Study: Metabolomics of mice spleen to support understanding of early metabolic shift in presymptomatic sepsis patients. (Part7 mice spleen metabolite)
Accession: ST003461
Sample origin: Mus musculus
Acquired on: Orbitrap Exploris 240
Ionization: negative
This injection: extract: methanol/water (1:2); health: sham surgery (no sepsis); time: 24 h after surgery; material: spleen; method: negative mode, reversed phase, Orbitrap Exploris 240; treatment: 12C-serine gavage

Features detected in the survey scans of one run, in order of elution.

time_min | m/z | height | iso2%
6.86 | 261.090 | 5.8e4 | -
6.87 | 641.258 | 4.4e5 | -
6.87 | 637.246 | 2.6e5 | -
6.87 | 937.458 | 2.3e5 | -
6.87 | 673.314 | 2.1e5 | -
6.87 | 340.224 | 2.0e5 | -
6.87 | 357.948 | 1.2e5 | -
6.87 | 709.341 | 1.1e5 | -
6.87 | 311.943 | 9.9e4 | -
6.87 | 723.186 | 9.6e4 | -
6.87 | 329.953 | 8.4e4 | -
6.87 | 301.914 | 7.8e4 | -
6.87 | 713.157 | 7.6e4 | -
6.87 | 308.864 | 6.1e4 | -
6.88 | 102.949 | 3.3e5 | -
6.88 | 172.098 | 7.0e4 | -
6.89 | 350.151 | 2.0e5 | -
6.89 | 362.209 | 1.5e5 | -
6.89 | 844.445 | 1.2e5 | -
6.89 | 502.268 | 6.7e4 | -
6.89 | 371.230 | 6.0e4 | -
6.90 | 545.252 | 3.7e5 | -
6.90 | 357.128 | 2.5e5 | -
6.90 | 289.141 | 2.5e5 | -
6.90 | 243.135 | 1.3e5 | -
6.90 | 616.800 | 1.1e5 | -
6.90 | 476.202 | 7.2e4 | -
6.91 | 562.268 | 3.4e5 | -
6.91 | 488.066 | 7.7e4 | -
6.91 | 617.331 | 6.9e4 | -
6.92 | 456.063 | 2.6e5 | -
6.92 | 446.034 | 1.4e5 | -
6.92 | 372.214 | 1.3e5 | -
6.92 | 379.128 | 6.2e4 | -
6.93 | 348.193 | 3.6e5 | -
6.93 | 430.160 | 1.6e5 | -
6.93 | 461.089 | 1.4e5 | -
6.93 | 723.337 | 1.3e5 | -
6.93 | 358.198 | 1.1e5 | -
6.93 | 462.186 | 7.7e4 | -
